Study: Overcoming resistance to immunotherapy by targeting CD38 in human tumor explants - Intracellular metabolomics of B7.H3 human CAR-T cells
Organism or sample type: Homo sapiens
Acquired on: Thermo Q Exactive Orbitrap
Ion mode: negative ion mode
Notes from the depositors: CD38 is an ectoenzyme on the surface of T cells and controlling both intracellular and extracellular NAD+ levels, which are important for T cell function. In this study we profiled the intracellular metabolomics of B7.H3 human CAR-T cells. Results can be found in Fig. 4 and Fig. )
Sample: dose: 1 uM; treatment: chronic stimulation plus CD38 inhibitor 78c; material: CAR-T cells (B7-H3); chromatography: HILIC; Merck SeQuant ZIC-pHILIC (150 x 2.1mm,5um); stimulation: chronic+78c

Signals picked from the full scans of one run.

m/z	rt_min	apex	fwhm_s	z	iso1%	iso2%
162.031	2.20	3.0e5	7	-	-	-
274.083	2.20	3.0e5	13	-	-	-
279.099	2.20	2.9e5	8	-	-	-
280.094	2.20	2.9e5	6	-	-	-
296.126	2.20	2.8e5	5	-	-	-
187.097	2.20	2.7e5	13	-	-	-
143.036	2.20	2.7e5	3	-	-	-
197.083	2.20	2.7e5	5	-	-	-
138.031	2.20	2.7e5	8	-	-	-
250.084	2.20	2.7e5	5	-	-	-
356.103	2.20	2.7e5	7	-	-	-
194.939	2.20	2.6e5	12	-	-	-
144.020	2.20	2.6e5	42	-	-	-
306.110	2.20	2.6e5	6	-	-	-
235.072	2.20	2.6e5	12	-	-	-
188.082	2.20	2.5e5	7	-	-	-
188.046	2.20	2.5e5	9	-	-	-
217.061	2.20	2.5e5	13	-	-	-
317.125	2.20	2.4e5	9	-	-	-
292.094	2.20	2.4e5	9	-	-	-
114.019	2.20	2.4e5	5	-	-	-
241.144	2.20	2.4e5	7	-	-	-
349.152	2.20	2.3e5	7	-	-	-
181.052	2.20	2.3e5	3	-	-	-
215.057	2.20	2.3e5	8	-	-	-
259.083	2.20	2.2e5	3	-	-	-
238.084	2.20	2.2e5	6	-	-	-
173.957	2.20	2.2e5	14	-	-	-
526.165	2.20	2.2e5	6	-	-	-
113.035	2.20	2.2e5	12	-	-	-
202.062	2.20	2.1e5	7	-	-	-
216.077	2.20	2.1e5	7	-	-	-
99.020	2.20	2.1e5	36	-	-	-
224.057	2.20	2.1e5	10	-	-	-
208.062	2.20	2.0e5	7	-	-	-
201.041	2.20	1.9e5	8	-	-	-
309.101	2.20	1.9e5	9	-	-	-
505.120	2.20	1.9e5	10	-	-	-
361.117	2.20	1.8e5	7	-	-	-
135.031	2.20	1.8e5	10	-	-	-
257.104	2.20	1.8e5	10	-	-	-
229.072	2.20	1.8e5	14	-	-	-
236.093	2.20	1.7e5	8	-	-	-
251.067	2.20	1.7e5	12	-	-	-
232.072	2.20	1.7e5	16	-	-	-
183.102	2.20	1.7e5	9	-	-	-
237.088	2.22	9.2e5	15	-	-	-
339.083	2.22	6.0e5	25	-	-	-
235.035	2.22	5.1e5	15	-	-	-
182.046	2.22	4.4e5	18	-	-	-
493.112	2.22	3.9e5	13	-	-	-
561.147	2.22	3.9e5	9	-	-	-
320.089	2.22	2.9e5	8	-	-	-
96.960	2.22	1.8e5	10	-	-	-
135.050	2.24	6.9e5	10	-	-	-
154.022	2.24	4.2e5	13	-	-	-
207.012	2.24	3.3e5	14	-	-	-
269.015	2.24	2.0e5	17	-	-	-
79.957	2.24	1.6e5	12	-	-	-
229.023	2.26	5.2e5	24	-	-	-
322.056	2.26	5.1e5	18	-	-	-
153.017	2.26	2.8e5	12	-	-	-
391.081	2.28	1.3e6	12	1	17	-
497.092	2.28	4.4e5	17	-	-	-
238.054	2.30	1.1e6	25	-	-	-
259.033	2.30	1.1e6	24	1	11	-
122.025	2.30	3.4e5	25	-	-	-
112.040	2.30	3.1e5	27	-	-	-
150.039	2.30	2.6e5	24	-	-	-
199.024	2.32	5.8e5	16	1	14	-
140.035	2.32	1.8e5	25	-	-	-
135.051	2.34	7.3e5	23	-	-	-
136.053	2.34	7.0e5	17	-	-	-
99.009	2.34	1.8e5	21	-	-	-
167.046	2.35	1.2e6	24	1	15	-
137.060	2.35	2.4e5	23	-	-	-
117.046	2.35	2.0e5	22	-	-	-
313.056	2.35	1.6e5	15	-	-	-
476.113	2.37	9.6e5	23	-	-	-
135.061	2.37	7.8e5	24	-	-	-
129.055	2.37	7.0e5	23	-	-	-
145.014	2.37	5.5e5	14	-	-	-
183.041	2.37	2.0e5	23	-	-	-
507.100	2.39	5.4e5	20	1	24	-
152.035	2.39	5.3e5	17	-	-	-
108.045	2.39	2.1e5	24	-	-	-
336.977	2.41	3.4e5	22	-	-	-
137.035	2.43	1.2e6	28	-	-	-
213.963	2.43	8.6e5	10	-	-	-
135.052	2.43	6.9e5	17	-	-	-
347.018	2.43	2.9e5	23	-	-	-
419.002	2.43	2.9e5	24	-	-	-
203.002	2.43	1.9e5	10	-	-	-
134.048	2.43	1.6e5	28	-	-	-
135.063	2.49	2.6e5	23	-	-	-
160.897	2.51	6.6e5	9	-	-	-
162.894	2.51	6.2e5	12	-	-	-
167.082	2.51	5.4e5	14	-	-	-
120.901	2.51	5.0e5	12	-	-	-
172.991	2.51	3.3e5	9	-	-	-
143.071	2.51	1.8e5	54	-	-	-
149.001	2.53	1.4e6	10	-	-	-
136.053	2.53	4.6e5	13	-	-	-
113.024	2.55	2.8e5	12	-	-	-
411.017	2.55	2.5e5	29	-	-	-
195.077	2.55	2.4e5	29	-	-	-
143.035	2.55	2.1e5	13	-	-	-
164.891	2.55	1.8e5	13	-	-	-
138.019	2.57	2.5e5	28	-	-	-
74.991	2.59	1.8e5	9	-	-	-
232.924	2.61	5.7e5	5	-	-	-
169.014	2.63	2.0e5	16	-	-	-
197.009	2.64	2.2e5	19	-	-	-
179.046	2.66	9.6e5	62	-	-	-
194.905	2.66	6.4e5	90	-	-	-
239.019	2.66	5.4e5	14	1	12	-
225.040	2.66	2.9e5	33	-	-	-
293.077	2.66	2.3e5	56	-	-	-
83.014	2.70	3.6e5	11	-	-	-
371.059	2.72	5.7e5	15	1	21	-
192.066	2.72	4.9e5	27	-	-	-
259.072	2.72	3.6e5	24	-	-	-
292.093	2.72	3.3e5	21	1	17	-
301.056	2.72	2.1e5	19	-	-	-
204.051	2.74	9.2e5	19	1	8	9
323.088	2.74	3.2e5	23	1	16	-
169.062	2.74	1.8e5	21	-	-	-
129.019	2.76	1.4e6	9	1	7	-
154.998	2.76	8.1e5	12	-	-	-
121.052	2.78	1.2e6	5	-	-	-
163.062	2.78	1.1e6	5	-	-	-
148.051	2.78	1.0e6	5	-	-	-
136.051	2.78	8.8e5	5	-	-	-
134.036	2.78	8.7e5	6	-	-	-
122.036	2.78	8.2e5	6	-	-	-
171.067	2.78	7.8e5	6	-	-	-
175.062	2.78	7.0e5	5	-	-	-
157.052	2.78	6.3e5	6	-	-	-
133.052	2.78	6.0e5	6	-	-	-
159.067	2.78	5.9e5	6	-	-	-
108.020	2.78	5.4e5	5	-	-	-
118.041	2.78	5.1e5	6	-	-	-
147.067	2.78	4.6e5	6	-	-	-
150.067	2.78	4.5e5	6	-	-	-
189.078	2.78	4.5e5	5	-	-	-
217.035	2.78	4.3e5	15	-	-	-
177.078	2.78	4.1e5	5	-	-	-
202.073	2.78	3.8e5	6	-	-	-
125.035	2.78	3.7e5	16	-	-	-
130.041	2.78	3.7e5	7	-	-	-
198.078	2.78	3.7e5	6	-	-	-
187.062	2.78	3.6e5	6	-	-	-
173.083	2.78	3.6e5	5	-	-	-
161.047	2.78	3.6e5	5	-	-	-
149.047	2.78	3.5e5	5	-	-	-
186.078	2.78	3.4e5	8	-	-	-
92.025	2.78	3.2e5	5	-	-	-
160.063	2.78	3.1e5	8	-	-	-
135.067	2.78	2.8e5	9	-	-	-
225.088	2.78	2.7e5	9	-	-	-
166.062	2.78	2.7e5	5	-	-	-
216.089	2.78	2.5e5	16	-	-	-
200.094	2.78	2.5e5	6	-	-	-
146.036	2.78	2.5e5	7	-	-	-
179.057	2.78	2.5e5	8	-	-	-
178.062	2.78	2.5e5	6	-	-	-
152.046	2.78	2.5e5	4	-	-	-
138.067	2.78	2.2e5	8	-	-	-
164.046	2.78	2.0e5	7	-	-	-
228.089	2.78	1.9e5	6	-	-	-
146.072	2.78	1.8e5	14	-	-	-
108.056	2.78	1.8e5	8	-	-	-
191.093	2.78	1.7e5	18	-	-	-
192.078	2.78	1.6e5	14	-	-	-
232.924	2.80	5.2e5	5	-	-	-
214.073	2.80	2.6e5	13	-	-	-
269.077	2.82	1.7e5	29	-	-	-
84.009	2.86	1.1e6	22	-	-	-
193.061	2.86	9.5e5	20	1	13	-
295.093	2.86	2.9e5	56	-	-	-
233.056	2.86	1.8e5	22	-	-	-
192.054	2.86	1.8e5	20	-	-	-
101.061	2.88	9.3e5	22	-	-	-
105.019	2.88	6.4e5	11	-	-	-
265.130	2.90	1.7e5	32	-	-	-
191.046	2.92	5.7e5	33	1	11	-
238.035	2.92	2.3e5	15	-	-	-
188.986	2.92	1.6e5	11	-	-	-
145.052	2.96	1.3e6	5	-	-	-
232.924	2.96	1.1e6	5	-	-	-
171.067	2.96	9.8e5	5	-	-	-
121.052	2.96	9.3e5	5	-	-	-
148.051	2.96	9.1e5	5	-	-	-
163.062	2.96	8.7e5	5	-	-	-
87.009	2.96	7.5e5	9	-	-	-
133.052	2.96	7.4e5	5	-	-	-
159.067	2.96	6.5e5	5	-	-	-
157.052	2.96	6.2e5	5	-	-	-
136.051	2.96	6.1e5	5	-	-	-
98.025	2.96	5.9e5	15	-	-	-
175.062	2.96	5.8e5	5	-	-	-
118.041	2.96	5.7e5	5	-	-	-
130.041	2.96	4.9e5	5	-	-	-
186.078	2.96	4.7e5	5	-	-	-
162.067	2.96	4.5e5	5	-	-	-
147.067	2.96	4.5e5	5	-	-	-
189.078	2.96	4.1e5	5	-	-	-
187.062	2.96	3.8e5	5	-	-	-
160.051	2.96	3.7e5	15	-	-	-
198.078	2.96	3.7e5	5	-	-	-
202.073	2.96	3.7e5	6	-	-	-
216.089	2.96	3.5e5	6	-	-	-
177.078	2.96	3.3e5	5	-	-	-
247.045	2.96	3.1e5	14	-	-	-
172.063	2.96	3.1e5	5	-	-	-
200.094	2.96	3.0e5	5	-	-	-
173.083	2.96	3.0e5	6	-	-	-
210.078	2.96	2.8e5	6	-	-	-
155.046	2.96	2.8e5	16	-	-	-
228.089	2.96	2.8e5	8	-	-	-
201.078	2.96	2.6e5	5	-	-	-
146.036	2.96	2.6e5	5	-	-	-
144.056	2.96	2.5e5	9	-	-	-
338.099	2.96	2.5e5	66	-	-	-
164.046	2.96	2.4e5	6	-	-	-
136.040	2.96	2.3e5	25	-	-	-
199.072	2.96	2.3e5	25	-	-	-
178.062	2.96	2.3e5	5	-	-	-
164.083	2.96	2.2e5	21	-	-	-
217.073	2.96	2.1e5	12	-	-	-
191.057	2.96	2.1e5	6	-	-	-
241.035	2.96	1.9e5	18	-	-	-
116.025	2.96	1.9e5	6	-	-	-
149.001	2.96	1.8e5	14	-	-	-
229.083	2.96	1.7e5	11	-	-	-
194.045	2.96	1.7e5	22	-	-	-
116.035	2.98	8.2e5	12	-	-	-
297.025	3.00	2.2e5	14	-	-	-
225.051	3.01	5.3e5	27	1	13	-
209.009	3.01	2.4e5	18	-	-	-
178.051	3.03	6.1e5	20	1	9	-
172.025	3.03	3.3e5	16	-	-	-
186.040	3.05	2.8e5	16	-	-	-
142.051	3.07	1.7e5	19	-	-	-
195.041	3.09	9.9e5	18	1	10	-
205.035	3.09	4.4e5	23	-	-	-
236.067	3.09	2.3e5	36	-	-	-
337.115	3.09	1.9e5	28	-	-	-
139.051	3.11	6.7e5	15	-	-	-
210.060	3.11	2.5e5	39	-	-	-
161.045	3.13	4.3e5	18	-	-	-
279.062	3.13	2.1e5	20	-	-	-
253.046	3.17	7.1e5	44	1	12	-
181.025	3.17	4.0e5	12	-	-	-
110.024	3.19	3.0e5	19	-	-	-
154.014	3.21	8.0e5	13	1	7	-
198.040	3.21	7.9e5	19	1	11	-
165.030	3.21	5.8e5	22	-	-	-
285.025	3.21	2.4e5	13	-	-	-
256.046	3.23	5.4e5	36	-	-	-
214.035	3.23	4.3e5	14	1	13	-
251.067	3.23	1.9e5	23	-	-	-
197.056	3.25	2.9e5	42	-	-	-
199.024	3.27	4.9e5	23	-	-	-
220.936	3.27	2.0e5	137	-	-	-
83.014	3.29	1.2e6	12	-	-	-
154.051	3.29	2.3e5	51	-	-	-
168.066	3.31	8.6e5	14	1	10	-
132.868	3.31	1.8e5	35	-	-	-
226.035	3.33	7.6e5	19	1	11	-
185.056	3.33	3.6e5	18	-	-	-
150.056	3.33	2.1e5	15	-	-	-
327.083	3.33	1.9e5	26	-	-	-
257.030	3.35	9.6e5	13	1	13	-
182.046	3.35	8.2e5	16	1	9	-
223.024	3.35	4.1e5	20	-	-	-
138.056	3.35	2.9e5	14	-	-	-
180.030	3.35	2.5e5	21	-	-	-
170.009	3.35	2.1e5	15	-	-	-
166.998	3.36	1.0e6	12	1	9	-
237.051	3.36	6.8e5	21	1	13	-
119.035	3.36	2.1e5	29	-	-	-
194.057	3.36	1.7e5	26	-	-	-
217.035	3.38	4.8e5	15	-	-	-
207.041	3.38	4.8e5	23	-	-	-
260.041	3.38	2.9e5	14	-	-	-
170.046	3.38	2.2e5	34	-	-	-
89.024	3.40	5.9e5	14	-	-	-
270.073	3.40	1.7e5	23	-	-	-
135.030	3.42	8.0e5	12	-	-	-
117.019	3.42	6.1e5	14	-	-	-
168.030	3.42	3.5e5	19	-	-	-
168.999	3.44	4.8e5	14	-	-	-
161.009	3.44	3.6e5	12	-	-	-
124.991	3.48	5.4e5	12	-	-	-
284.041	3.50	6.0e5	22	1	13	-
355.067	3.52	2.4e5	28	-	-	-
254.078	3.54	2.3e5	28	-	-	-
379.068	3.54	1.6e5	12	-	-	-
203.019	3.56	4.1e5	18	-	-	-
139.076	3.56	2.6e5	13	-	-	-
211.036	3.56	1.7e5	22	-	-	-
270.061	3.56	1.6e5	23	-	-	-
145.052	3.58	1.3e6	5	-	-	-
121.052	3.58	9.7e5	5	-	-	-
122.036	3.58	8.5e5	5	-	-	-
148.051	3.58	8.2e5	5	-	-	-
171.067	3.58	7.9e5	5	-	-	-
118.041	3.58	7.7e5	5	-	-	-
163.062	3.58	7.1e5	5	-	-	-
157.052	3.58	6.6e5	5	-	-	-
136.051	3.58	6.1e5	5	-	-	-
175.062	3.58	5.7e5	5	-	-	-
159.067	3.58	5.5e5	5	-	-	-
130.041	3.58	5.3e5	5	-	-	-
133.052	3.58	5.2e5	5	-	-	-
147.067	3.58	4.7e5	5	-	-	-
189.078	3.58	4.2e5	5	-	-	-
232.924	3.58	4.2e5	5	-	-	-
186.078	3.58	3.3e5	5	-	-	-
162.067	3.58	3.3e5	5	-	-	-
150.067	3.58	3.3e5	5	-	-	-
187.062	3.58	3.3e5	5	-	-	-
177.078	3.58	3.2e5	8	-	-	-
202.073	3.58	3.1e5	7	-	-	-
198.078	3.58	2.9e5	5	-	-	-
173.083	3.58	2.8e5	8	-	-	-
149.047	3.58	2.7e5	6	-	-	-
161.047	3.58	2.7e5	5	-	-	-
201.078	3.58	2.3e5	5	-	-	-
283.057	3.58	1.7e5	28	-	-	-
189.040	3.58	1.6e5	20	-	-	-
87.045	3.60	4.6e5	25	-	-	-
258.061	3.62	5.2e5	45	-	-	-
126.019	3.64	4.4e5	19	-	-	-
299.040	3.64	2.9e5	25	-	-	-
350.051	3.64	2.8e5	32	-	-	-
325.020	3.64	2.7e5	18	-	-	-
313.056	3.64	2.6e5	23	-	-	-
183.041	3.64	2.6e5	21	-	-	-
125.072	3.64	2.4e5	20	-	-	-
420.992	3.64	2.4e5	22	-	-	-
221.030	3.66	4.4e5	28	-	-	-
111.056	3.66	3.7e5	20	-	-	-
367.078	3.66	1.8e5	31	-	-	-
175.062	3.70	3.0e5	6	-	-	-
243.050	3.72	1.5e6	20	-	-	-
315.046	3.72	4.9e5	16	-	-	-
157.014	3.72	1.6e5	21	-	-	-
247.045	3.74	4.7e5	23	-	-	-
393.023	3.74	1.8e5	16	-	-	-
194.049	3.77	8.6e5	20	-	-	-
115.003	3.77	6.3e5	31	-	-	-
133.991	3.77	2.8e5	14	-	-	-
124.004	3.77	1.7e5	7	-	-	-
73.029	3.79	7.1e5	13	-	-	-
83.014	3.79	2.1e5	16	-	-	-
359.043	3.81	3.0e5	9	-	-	-
339.083	3.85	2.2e5	60	-	-	-
232.924	3.87	9.9e5	5	-	-	-
153.030	3.87	5.3e5	20	-	-	-
194.939	3.87	1.7e5	20	-	-	-
228.051	3.89	9.1e5	23	1	11	-
185.009	3.89	8.7e5	17	-	-	-
204.051	3.89	3.9e5	24	-	-	-
341.015	3.89	1.9e5	15	-	-	-
255.051	3.89	1.8e5	14	-	-	-
239.019	3.89	1.7e5	131	-	-	-
213.051	3.91	4.3e5	21	-	-	-
277.056	3.91	2.7e5	20	-	-	-
255.099	3.91	2.1e5	8	-	-	-
145.052	3.93	1.5e6	7	-	-	-
132.056	3.93	1.4e6	7	-	-	-
163.062	3.93	8.4e5	7	-	-	-
171.067	3.93	8.1e5	7	-	-	-
148.051	3.93	8.1e5	8	-	-	-
118.041	3.93	7.3e5	7	-	-	-
159.067	3.93	5.2e5	8	-	-	-
175.062	3.93	5.1e5	8	-	-	-
162.067	3.93	4.8e5	5	-	-	-
147.067	3.93	4.3e5	8	-	-	-
189.078	3.93	4.0e5	7	-	-	-
202.073	3.93	3.9e5	8	-	-	-
186.078	3.93	3.8e5	7	-	-	-
228.089	3.93	2.8e5	9	-	-	-
173.083	3.93	2.7e5	10	-	-	-
190.073	3.93	2.4e5	10	-	-	-
230.104	3.93	2.2e5	6	-	-	-
174.078	3.93	1.7e5	14	-	-	-
224.020	3.97	5.1e5	14	-	-	-
194.045	3.99	1.1e6	22	1	11	-
93.046	3.99	2.4e5	27	-	-	-
267.062	3.99	2.1e5	32	-	-	-
108.033	3.99	2.1e5	27	-	-	-
164.035	3.99	2.0e5	25	-	-	-
201.078	4.01	2.6e5	12	-	-	-
241.046	4.03	5.0e5	25	-	-	-
232.924	4.04	5.8e5	6	-	-	-
192.033	4.04	3.3e5	27	-	-	-
216.088	4.04	2.7e5	20	-	-	-
